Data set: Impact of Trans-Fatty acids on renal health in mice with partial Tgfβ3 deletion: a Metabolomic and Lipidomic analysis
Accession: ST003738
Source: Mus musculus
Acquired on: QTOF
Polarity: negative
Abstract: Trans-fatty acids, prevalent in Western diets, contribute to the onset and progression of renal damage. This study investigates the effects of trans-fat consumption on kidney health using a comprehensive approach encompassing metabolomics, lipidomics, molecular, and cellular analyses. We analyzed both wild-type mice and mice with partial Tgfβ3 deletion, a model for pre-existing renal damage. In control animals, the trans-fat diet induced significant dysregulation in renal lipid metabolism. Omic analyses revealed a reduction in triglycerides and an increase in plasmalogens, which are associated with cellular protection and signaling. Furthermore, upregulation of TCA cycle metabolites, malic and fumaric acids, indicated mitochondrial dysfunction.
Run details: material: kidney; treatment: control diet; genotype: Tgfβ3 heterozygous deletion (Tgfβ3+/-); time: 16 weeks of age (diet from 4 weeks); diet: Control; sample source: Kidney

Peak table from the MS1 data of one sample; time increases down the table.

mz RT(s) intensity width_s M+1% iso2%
382.180 295 2.1e3 10 - -
429.184 295 1.9e3 13 - -
653.474 295 1.8e3 6 33 -
403.245 295 1.8e3 10 - -
536.176 295 1.6e3 12 39 -
463.247 295 1.4e3 12 - -
694.446 295 1.3e3 7 50 -
452.119 295 1.3e3 11 - -
679.473 295 1.2e3 7 - -
663.428 295 1.2e3 7 - -
479.195 295 1.2e3 11 - -
407.122 295 9.9e2 10 - -
454.118 295 9.4e2 10 - -
625.115 295 9.4e2 7 - -
522.159 295 9.2e2 10 - -
366.187 295 8.9e2 7 - -
438.139 295 8.9e2 8 - -
381.174 296 3.4e3 9 - -
507.221 296 2.8e3 9 34 -
468.183 296 2.4e3 11 44 35
495.167 296 1.6e3 8 - -
526.185 296 1.5e3 12 - -
467.206 296 1.4e3 11 - -
395.229 296 1.2e3 15 - -
546.213 296 1.2e3 15 56 -
544.110 296 1.2e3 6 - -
631.142 296 1.0e3 12 - -
676.418 296 9.0e2 16 - -
526.145 296 8.9e2 13 - -
389.229 297 2.1e3 10 - -
738.473 297 2.0e3 8 52 -
383.188 297 1.7e3 11 - -
582.377 297 1.2e3 22 - -
431.176 297 1.0e3 8 - -
800.956 298 1.1e3 272 - -
846.516 298 9.8e2 135 - -
541.163 298 9.0e2 13 - -
447.271 299 2.8e3 9 33 -
570.207 299 2.1e3 11 33 39
561.302 299 1.6e3 10 - -
